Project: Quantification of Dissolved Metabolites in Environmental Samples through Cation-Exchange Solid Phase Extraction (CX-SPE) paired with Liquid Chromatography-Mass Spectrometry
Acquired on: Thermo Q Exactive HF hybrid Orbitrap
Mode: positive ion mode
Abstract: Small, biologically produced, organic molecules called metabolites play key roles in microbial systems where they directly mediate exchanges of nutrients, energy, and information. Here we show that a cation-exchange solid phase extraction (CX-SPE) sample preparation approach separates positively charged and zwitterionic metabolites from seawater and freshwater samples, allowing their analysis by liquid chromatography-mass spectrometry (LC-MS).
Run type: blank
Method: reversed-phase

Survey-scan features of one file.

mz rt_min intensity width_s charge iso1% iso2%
222.519 8.89 6.9e4 12 - - -
188.564 8.90 4.2e5 8 - - -
382.259 8.91 9.8e4 3 - - -
339.153 8.91 1.7e5 6 - - -
251.107 8.92 1.7e5 3 1 22 -
269.117 8.93 3.3e5 3 1 18 -
261.149 8.93 1.2e5 4 - - -
261.058 8.93 8.4e4 3 - - -
308.259 8.93 1.1e5 11 - - -
315.189 8.94 1.7e5 3 1 24 -
239.107 8.94 1.5e5 6 1 19 -
193.101 8.94 7.9e4 3 - - -
475.214 8.94 7.3e4 8 - - -
94.547 8.94 7.7e4 22 - - -
193.102 8.96 1.6e5 2 1 18 -
124.041 8.96 1.1e5 15 - - -
135.097 8.96 5.1e5 3 1 16 -
192.096 8.96 4.8e5 3 - - -
359.243 8.96 2.2e5 3 1 22 -
362.124 8.96 9.7e4 7 - - -
134.090 8.96 8.2e4 3 - - -
281.118 8.96 8.1e4 4 - - -
433.184 8.96 7.2e4 7 - - -
267.196 8.96 7.1e4 10 - - -
268.180 8.96 6.4e4 4 - - -
474.210 8.97 3.1e5 8 - - -
313.179 8.97 1.8e5 3 - - -
273.149 8.98 9.6e4 6 - - -
187.094 8.98 7.5e4 5 - - -
207.174 8.98 1.3e5 5 - - -
229.123 8.98 8.8e4 5 - - -
207.607 8.98 6.5e4 4 - - -
247.133 8.99 1.3e5 5 - - -
219.117 8.99 2.6e5 3 1 22 -
319.133 8.99 1.9e5 4 1 26 -
498.120 9.00 6.9e4 3 - - -
328.191 9.00 3.3e5 3 1 24 -
222.583 9.00 1.8e5 4 2 33 -
215.583 9.00 6.1e4 3 - - -
305.115 9.01 3.9e5 3 1 20 -
195.070 9.01 3.8e5 3 2 20 -
367.086 9.01 1.4e5 3 1 26 -
172.043 9.01 6.9e4 3 - - -
253.126 9.02 9.2e4 4 - - -
437.044 9.04 8.5e4 9 - - -
188.564 9.04 4.5e5 12 - - -
300.160 9.05 6.8e4 6 - - -
255.102 9.05 3.1e5 3 1 23 -
102.092 9.05 2.4e5 41 - - -
222.520 9.05 7.4e4 8 - - -
318.281 9.06 7.4e4 4 - - -
348.160 9.07 6.0e4 7 - - -
295.133 9.08 8.9e4 4 - - -
453.148 9.08 7.7e4 3 - - -
255.196 9.08 7.5e4 5 - - -
209.190 9.09 1.4e5 5 1 24 -
272.259 9.10 8.4e4 7 - - -
208.615 9.10 7.8e4 5 - - -
251.107 9.10 6.2e4 4 - - -
281.117 9.11 2.8e5 3 1 23 -
263.107 9.11 1.8e5 3 1 22 -
142.034 9.12 1.5e5 207 - - -
376.260 9.12 1.4e5 3 1 33 -
272.222 9.12 1.4e5 3 1 17 -
421.318 9.12 1.0e5 3 - - -
426.207 9.12 6.3e4 4 - - -
393.286 9.12 2.0e5 3 1 22 -
254.212 9.12 6.9e4 3 - - -
210.058 9.14 6.7e4 26 - - -
440.063 9.14 6.5e4 4 - - -
188.563 9.15 3.7e5 1 - - -
102.092 9.15 2.0e5 10 - - -
277.123 9.16 1.3e5 4 - - -
234.185 9.16 7.5e4 7 - - -
111.021 9.16 3.9e5 28 - - -
460.212 9.16 1.1e5 3 1 34 -
210.612 9.16 8.3e4 3 - - -
259.191 9.17 1.3e5 2 - - -
267.138 9.17 1.3e5 4 1 21 -
379.191 9.17 8.3e4 2 - - -
190.099 9.17 8.0e4 2 - - -
287.164 9.17 1.0e5 7 - - -
284.222 9.17 9.3e4 6 - - -
261.149 9.18 3.5e5 3 1 21 -
306.207 9.18 7.0e4 4 - - -
339.153 9.18 3.6e5 3 1 24 -
289.176 9.19 8.8e4 5 - - -
318.301 9.19 6.7e4 4 - - -
295.191 9.20 1.5e5 5 1 22 -
453.174 9.20 7.7e4 4 - - -
334.234 9.20 7.2e4 5 - - -
448.218 9.20 3.3e5 3 1 23 -
331.133 9.20 2.1e5 6 1 26 -
476.250 9.20 1.5e5 4 1 29 -
440.171 9.21 1.7e5 6 1 27 -
431.192 9.21 1.3e5 3 1 21 -
468.202 9.21 6.1e4 4 - - -
243.138 9.22 1.6e5 3 - - -
251.107 9.23 9.1e4 3 - - -
253.086 9.23 1.3e5 4 1 20 -
275.164 9.23 8.3e4 8 - - -
247.170 9.24 1.0e5 4 - - -
269.117 9.24 8.5e4 3 - - -
156.984 9.26 3.6e5 397 - - -
217.122 9.26 1.1e5 4 - - -
285.149 9.26 8.8e4 4 - - -
101.980 9.27 6.1e4 4 - - -
276.102 9.28 1.2e5 3 - - -
311.222 9.30 8.8e4 3 - - -
460.194 9.31 1.4e5 6 1 27 -
261.091 9.31 6.4e4 3 - - -
102.092 9.33 1.9e5 5 - - -
243.138 9.33 1.6e5 4 - - -
214.253 9.34 6.3e4 7 - - -
304.691 9.34 6.2e4 12 - - -
272.259 9.35 4.5e5 4 1 18 -
111.021 9.36 3.6e5 7 - - -
274.036 9.36 7.9e4 4 - - -
102.092 9.36 1.7e5 2 - - -
498.176 9.36 1.2e5 5 1 30 -
304.191 9.37 1.6e5 4 1 23 -
418.238 9.37 6.6e4 5 - - -
278.248 9.37 2.5e5 10 1 20 -
253.123 9.38 4.0e5 3 1 17 -
243.196 9.38 1.1e5 3 - - -
102.092 9.39 1.7e5 2 - - -
171.006 9.39 2.3e5 385 - - -
247.170 9.39 8.0e4 6 - - -
305.115 9.42 3.7e5 3 1 23 -
348.217 9.42 3.5e5 3 1 20 -
408.112 9.42 8.1e4 2 - - -
222.521 9.42 7.1e4 9 - - -
382.057 9.42 4.9e5 4 1 20 -
328.191 9.42 4.3e5 3 1 21 -
170.097 9.42 3.1e5 4 1 14 -
202.070 9.42 2.4e5 2 2 20 -
222.104 9.42 6.1e4 2 - - -
111.021 9.43 3.7e5 5 - - -
194.081 9.43 6.1e4 2 - - -
288.254 9.44 2.5e5 4 1 18 11
188.564 9.44 4.3e5 19 - - -
392.243 9.45 3.0e5 3 1 32 -
301.180 9.45 2.3e5 4 1 20 -
488.226 9.46 2.6e5 7 - - -
472.212 9.46 1.2e5 4 1 41 -
437.175 9.46 1.1e5 4 1 32 -
102.092 9.47 2.0e5 5 - - -
222.522 9.47 6.8e4 8 - - -
447.199 9.48 9.1e4 6 - - -
489.230 9.48 6.7e4 7 - - -
188.563 9.50 4.1e5 2 - - -
436.270 9.50 1.2e5 3 1 29 -
410.052 9.50 1.1e5 4 - - -
188.564 9.51 4.6e5 3 - - -
167.549 9.51 1.5e5 71 - - -
265.180 9.51 8.6e4 4 - - -
410.160 9.51 7.7e4 4 - - -
111.021 9.52 3.5e5 2 - - -
480.296 9.52 7.1e4 3 - - -
524.323 9.54 6.9e4 3 - - -
297.149 9.55 2.6e5 4 1 20 -
102.092 9.55 2.0e5 9 - - -
251.143 9.55 6.8e4 4 - - -
182.033 9.55 6.4e4 158 - - -
315.196 9.55 1.6e5 4 1 25 -
141.014 9.55 8.8e4 324 - - -
430.202 9.56 3.2e5 4 1 27 -
279.138 9.56 2.2e5 4 - - -
168.010 9.56 7.9e4 325 - - -
223.064 9.56 1.4e5 3 - - -
259.133 9.56 1.0e5 3 - - -
568.349 9.56 8.2e4 3 - - -
214.253 9.57 8.7e4 5 - - -
437.194 9.57 3.7e5 3 1 24 -
267.091 9.57 1.4e5 4 2 35 -
268.110 9.57 1.2e5 3 2 28 -
514.317 9.58 2.5e5 3 1 36 -
119.086 9.58 1.6e5 3 - - -
247.596 9.58 1.5e5 3 2 32 -
135.081 9.58 6.4e4 4 - - -
124.041 9.58 1.3e5 43 - - -
281.139 9.58 9.6e4 3 - - -
453.168 9.58 7.3e4 4 - - -
612.375 9.58 7.0e4 3 - - -
488.099 9.58 6.4e4 4 - - -
303.196 9.60 9.4e4 4 - - -
297.243 9.60 6.1e4 6 - - -
265.123 9.60 4.5e5 3 1 19 -
94.546 9.60 1.2e5 18 - - -
299.164 9.60 7.2e4 6 - - -
656.401 9.60 6.7e4 2 - - -
222.583 9.61 2.1e5 3 2 29 -
253.122 9.61 9.9e4 3 - - -
251.164 9.62 1.2e5 3 - - -
188.564 9.63 3.7e5 6 - - -
402.109 9.63 1.2e5 3 - - -
103.038 9.63 1.1e5 170 - - -
352.155 9.63 1.1e5 4 - - -
277.216 9.63 1.0e5 6 - - -
380.186 9.63 7.1e4 3 - - -
231.138 9.64 1.0e5 4 - - -
211.108 9.64 7.1e4 4 - - -
222.523 9.64 6.3e4 11 - - -
219.113 9.64 2.3e5 3 1 13 -
217.620 9.64 6.1e4 2 - - -
534.255 9.65 2.2e5 3 1 29 -
297.073 9.65 1.6e5 5 1 21 -
517.229 9.65 8.7e4 3 - - -
562.287 9.65 8.6e4 3 1 35 -
539.211 9.65 7.1e4 3 - - -
273.206 9.66 8.0e4 3 - - -
327.159 9.67 1.3e5 3 1 25 -
329.215 9.67 8.5e4 7 - - -
91.030 9.68 9.8e4 97 - - -
318.215 9.68 6.1e4 4 - - -
295.227 9.69 7.6e4 7 - - -
468.166 9.69 8.6e4 3 - - -
275.164 9.70 1.8e5 3 1 19 -
256.227 9.70 1.2e5 7 - - -
488.207 9.70 8.1e4 2 - - -
102.092 9.70 1.9e5 5 - - -
404.265 9.70 1.6e5 5 1 20 -
359.128 9.70 6.0e4 4 - - -
355.238 9.71 3.2e5 3 1 26 -
219.138 9.71 1.2e5 3 - - -
103.032 9.72 2.3e5 367 - - -
283.133 9.73 4.3e5 3 1 17 -
474.210 9.73 3.7e5 5 1 23 -
265.123 9.73 2.5e5 3 1 22 -
291.253 9.73 2.0e5 3 1 18 -
299.258 9.73 1.2e5 3 - - -
281.248 9.73 1.1e5 3 - - -
433.184 9.73 9.2e4 6 - - -
293.117 9.73 7.1e4 3 - - -
337.105 9.73 4.4e5 4 1 25 -
308.280 9.73 4.1e5 3 1 20 -
332.149 9.73 2.2e5 3 1 19 -
315.123 9.73 1.9e5 3 1 24 -
313.235 9.73 1.1e5 3 - - -
336.311 9.73 8.9e4 3 - - -
222.583 9.73 6.8e4 3 - - -
151.097 9.73 6.1e4 3 - - -
149.060 9.74 5.3e5 4 1 10 -
360.181 9.74 2.9e5 3 1 19 -
279.207 9.74 2.9e5 4 1 17 -
410.160 9.74 8.6e4 7 1 29 -
188.564 9.75 3.5e5 3 - - -
488.099 9.75 7.9e4 7 - - -
430.202 9.76 2.1e5 4 1 38 -
102.092 9.76 1.9e5 3 - - -
267.091 9.76 6.6e4 3 - - -
335.279 9.77 2.8e5 3 1 24 -
357.261 9.77 9.3e4 4 - - -
380.337 9.77 8.2e4 3 - - -
239.623 9.77 2.0e5 3 - - -
437.175 9.77 8.0e4 3 - - -
230.248 9.77 7.9e4 4 - - -
472.212 9.77 7.8e4 3 - - -
188.564 9.78 3.3e5 2 - - -
410.052 9.79 6.3e4 5 - - -
297.243 9.79 1.9e5 3 1 18 -
279.232 9.79 1.8e5 3 1 22 -
315.253 9.79 1.6e5 3 - - -
379.306 9.79 1.3e5 3 1 20 -
240.124 9.79 6.6e4 3 - - -
222.524 9.79 6.6e4 15 - - -
458.197 9.79 6.3e4 3 - - -
332.280 9.80 2.6e5 3 1 20 -
218.130 9.80 1.1e5 3 2 27 -
356.280 9.80 9.1e4 3 - - -
401.288 9.80 1.4e5 3 - - -
299.034 9.81 1.0e5 4 - - -
337.235 9.81 6.3e4 3 - - -
440.359 9.81 4.2e5 3 1 22 -
331.230 9.81 3.1e5 7 1 19 -
95.050 9.82 3.0e5 4 - - -
265.216 9.82 6.1e4 3 - - -
102.092 9.83 1.9e5 3 - - -
299.258 9.83 1.3e5 3 - - -
219.138 9.83 8.3e4 4 - - -
239.107 9.83 2.0e5 4 1 17 -
484.385 9.83 1.0e5 3 1 29 -
281.248 9.84 7.8e4 3 - - -
528.412 9.85 7.5e4 2 - - -
303.232 9.85 6.6e4 3 - - -
188.564 9.87 3.6e5 4 - - -
267.172 9.88 8.1e4 3 - - -
188.564 9.88 3.6e5 2 - - -
95.050 9.89 2.9e5 7 1 9 -
281.118 9.89 1.9e5 4 1 18 -
209.077 9.89 1.3e5 37 - - -
352.155 9.89 7.2e4 8 - - -
410.052 9.89 6.9e4 4 - - -
263.107 9.89 3.6e5 3 1 23 -
442.202 9.91 2.3e5 4 1 27 -
502.242 9.91 2.0e5 6 1 28 -
200.201 9.91 1.4e5 3 - - -
281.129 9.91 6.9e4 3 - - -
313.180 9.91 1.1e5 4 1 28 -
470.233 9.92 7.9e4 4 - - -
114.039 9.92 6.2e4 12 - - -
166.065 9.93 1.2e5 351 - - -
461.215 9.93 8.0e4 4 - - -
273.091 9.93 6.6e4 6 - - -
109.042 9.93 6.1e4 91 - - -
102.092 9.94 2.1e5 3 - - -
111.021 9.94 3.8e5 24 - - -
468.166 9.94 7.6e4 5 - - -
371.093 9.95 4.4e5 9 1 26 9
430.202 9.95 2.7e5 4 1 30 -
94.546 9.95 1.2e5 10 - - -
267.091 9.95 6.9e4 3 - - -
222.524 9.95 6.8e4 12 - - -
309.908 9.96 7.1e4 94 - - -
188.564 9.96 3.4e5 4 - - -
162.985 9.96 7.2e4 178 - - -
315.253 9.97 1.2e5 6 - - -
302.306 9.98 2.2e5 7 - - -
167.994 9.98 1.6e5 14 - - -
218.130 9.98 6.3e4 6 - - -
94.546 9.99 1.3e5 7 - - -
95.050 9.99 3.2e5 14 - - -
274.036 9.99 2.7e5 5 1 17 10
111.021 10.00 3.4e5 1 - - -
458.197 10.02 2.0e5 5 1 30 -
218.102 10.02 1.6e5 3 2 25 -
440.175 10.02 8.5e4 3 - - -
102.092 10.03 2.0e5 7 - - -
380.150 10.05 1.3e5 4 1 28 -
408.181 10.05 7.5e4 4 - - -
536.244 10.06 6.1e4 5 1 51 -
222.524 10.07 6.4e4 10 - - -
222.525 10.10 6.5e4 13 - - -
285.112 10.11 2.6e5 3 1 19 -
239.623 10.11 7.9e4 5 2 29 -
256.133 10.11 1.4e5 3 1 17 -
188.564 10.12 3.7e5 14 - - -
488.226 10.12 3.2e5 5 1 26 -
319.227 10.12 1.4e5 4 1 21 -
447.199 10.12 8.2e4 5 - - -
255.232 10.13 8.8e4 5 1 29 -
336.254 10.13 8.5e4 3 - - -
173.030 10.13 4.2e5 281 - - -
371.093 10.14 3.2e5 6 1 26 11
102.092 10.14 1.9e5 9 - - -
124.041 10.15 1.1e5 35 - - -
325.238 10.15 8.9e4 4 1 27 -
347.216 10.15 2.2e5 4 1 23 -
279.232 10.18 8.3e4 7 - - -
162.547 10.18 7.4e4 21 - - -
258.279 10.19 1.8e5 3 1 18 -
276.102 10.19 7.5e4 3 - - -
267.138 10.21 6.7e4 4 - - -
95.050 10.21 3.0e5 3 1 8 -
536.244 10.21 7.6e4 3 1 37 -
216.097 10.23 1.2e5 142 - - -
259.170 10.23 7.7e4 3 - - -
293.211 10.23 7.1e4 8 - - -
319.227 10.24 3.0e5 4 - - -
221.117 10.24 1.4e5 3 - - -
147.044 10.24 7.5e4 3 - - -
219.607 10.24 6.1e4 3 - - -
278.910 10.24 9.4e4 359 - - -
188.564 10.25 3.4e5 3 - - -
279.138 10.25 9.1e4 3 - - -
111.021 10.26 4.0e5 33 - - -
95.050 10.26 2.7e5 7 - - -
442.202 10.27 1.7e5 3 1 31 -
207.174 10.27 6.7e4 3 - - -
399.251 10.28 3.1e5 3 1 21 -
620.292 10.28 8.4e4 3 - - -
169.009 10.28 8.1e4 294 - - -
313.228 10.29 6.5e4 4 - - -
318.301 10.29 1.5e5 3 1 20 -
148.025 10.30 1.5e5 4 - - -
305.269 10.31 1.6e5 3 - - -
319.040 10.31 6.6e4 3 - - -
322.295 10.31 2.2e5 3 1 18 -
358.980 10.31 1.2e5 7 - - -
309.206 10.31 8.9e4 4 - - -
140.015 10.31 8.7e4 324 - - -
261.243 10.31 8.3e4 3 - - -
102.092 10.32 1.9e5 4 - - -
124.041 10.32 1.1e5 19 - - -
388.212 10.32 9.2e4 3 - - -
163.075 10.33 1.9e5 3 - - -
365.136 10.33 1.3e5 3 - - -
343.154 10.33 1.1e5 3 - - -
147.031 10.33 8.1e4 256 - - -
273.112 10.33 6.6e4 3 - - -
360.181 10.33 6.4e4 4 - - -
279.138 10.36 9.9e4 3 - - -
312.254 10.36 7.5e4 3 - - -
188.564 10.36 3.2e5 7 - - -
275.201 10.36 7.6e4 9 - - -
293.175 10.37 1.5e5 3 1 20 -
356.280 10.37 1.4e5 3 - - -
380.150 10.37 8.7e4 7 1 24 -
470.197 10.37 8.6e4 6 1 36 -
291.196 10.37 6.2e4 8 - - -
